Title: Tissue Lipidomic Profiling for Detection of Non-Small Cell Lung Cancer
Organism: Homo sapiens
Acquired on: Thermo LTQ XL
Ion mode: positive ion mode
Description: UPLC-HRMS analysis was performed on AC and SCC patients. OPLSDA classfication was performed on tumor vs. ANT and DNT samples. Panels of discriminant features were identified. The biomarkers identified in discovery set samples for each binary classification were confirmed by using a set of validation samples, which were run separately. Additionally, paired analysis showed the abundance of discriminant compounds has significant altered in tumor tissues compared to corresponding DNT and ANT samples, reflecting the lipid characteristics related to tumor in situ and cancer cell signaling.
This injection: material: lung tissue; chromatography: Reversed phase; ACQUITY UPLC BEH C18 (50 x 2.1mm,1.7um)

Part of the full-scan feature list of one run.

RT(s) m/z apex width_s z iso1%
269 528.4980 3.8e6 12 1 34
269 803.5197 3.0e6 19 - -
269 876.5565 2.5e6 15 1 49
269 464.4460 1.9e6 8 - -
269 812.6080 1.3e6 31 1 31
269 776.5439 9.3e5 24 - -
269 738.5818 4.8e5 8 - -
270 749.5273 2.5e6 14 - -
270 713.4970 1.4e6 14 - -
270 642.5302 1.1e6 16 - -
270 859.5307 9.6e5 22 - -
270 726.5605 9.0e5 19 - -
270 718.5286 7.6e5 24 - -
270 827.5346 4.5e5 20 - -
272 165.0909 2.6e6 11 - -
272 874.5799 1.2e6 16 - -
272 168.8831 1.2e6 11 - -
272 880.5827 8.8e5 10 - -
272 169.1339 4.8e5 8 - -
273 690.5060 3.9e6 31 - -
273 917.5741 3.3e6 8 1 53
273 701.4563 1.6e6 18 1 38
273 864.5796 1.5e6 11 1 63
273 721.5008 1.2e6 20 - -
273 482.4560 9.9e5 12 - -
273 220.0714 6.3e5 16 - -
273 948.5905 5.3e5 11 - -
273 676.0141 5.2e5 9 - -
273 644.4983 4.9e5 9 - -
275 716.4617 1.6e6 10 1 43
275 826.6487 1.6e6 17 - -
275 835.5968 1.1e6 12 - -
275 686.4738 5.9e5 12 - -
275 169.8748 4.7e5 6 - -
276 1169.7142 7.6e6 12 1 67
276 736.5586 1.9e6 10 1 44
276 169.6240 1.2e6 12 - -
276 823.5400 1.1e6 18 - -
276 901.5424 1.1e6 9 - -
276 200.1644 9.7e5 191 - -
276 537.5074 9.0e5 10 - -
276 763.5324 8.3e5 16 - -
276 628.5868 8.3e5 16 - -
276 129.9662 4.4e5 8 - -
277 756.5151 3.0e6 8 - -
277 698.5554 1.1e6 22 - -
277 389.3045 1.1e6 23 - -
277 726.5467 9.1e5 10 - -
277 943.5901 7.1e5 19 - -
277 184.0674 4.7e5 14 - -
279 496.5083 1.4e6 15 - -
279 338.3306 5.4e5 10 - -
281 508.4721 2.6e6 16 1 41
281 490.4614 2.5e6 12 1 38
281 736.4903 2.2e6 13 1 45
281 175.3870 1.3e6 13 - -
281 699.5593 8.1e5 15 - -
281 743.4808 7.8e5 8 - -
281 824.5412 6.1e5 23 - -
281 629.5888 5.5e5 10 - -
281 733.5837 4.9e5 15 - -
281 799.5349 4.8e5 8 - -
281 175.6378 4.6e5 12 - -
282 311.2577 4.4e6 21 1 25
282 103.1121 4.1e6 108 - -
282 797.5276 3.2e6 21 - -
282 850.5429 1.5e6 25 1 53
282 750.5044 1.4e6 13 1 46
282 620.4997 1.1e6 18 - -
282 833.5160 9.9e5 15 - -
282 763.5773 9.0e5 15 - -
282 878.6193 8.9e5 24 - -
282 119.1068 8.0e5 77 - -
282 785.5114 7.9e5 35 - -
282 702.0676 7.6e5 15 - -
282 360.3621 7.2e5 19 - -
282 686.1807 4.9e5 10 - -
283 726.5039 7.9e6 19 1 45
283 361.2732 5.5e6 26 1 25
283 172.1330 2.7e6 202 - -
283 715.5353 2.1e6 12 - -
283 860.6084 1.6e6 10 1 56
283 792.5484 1.5e6 14 - -
283 561.4871 1.1e6 9 - -
283 795.5654 9.5e5 66 - -
283 631.4914 6.1e5 12 - -
283 188.6317 4.8e5 11 - -
284 594.4852 7.8e6 14 1 34
284 747.5156 7.3e6 18 - -
284 573.4870 3.8e6 31 1 48
284 776.5207 3.6e6 10 1 48
284 739.5100 2.6e6 19 - -
284 748.5510 2.3e6 19 1 62
284 812.5829 1.1e6 13 - -
284 742.4781 1.0e6 13 - -
284 704.0161 8.4e5 17 - -
284 814.5943 7.3e5 11 - -
284 312.3259 5.8e5 14 - -
285 833.5772 2.6e6 13 - -
285 704.5866 1.6e6 21 - -
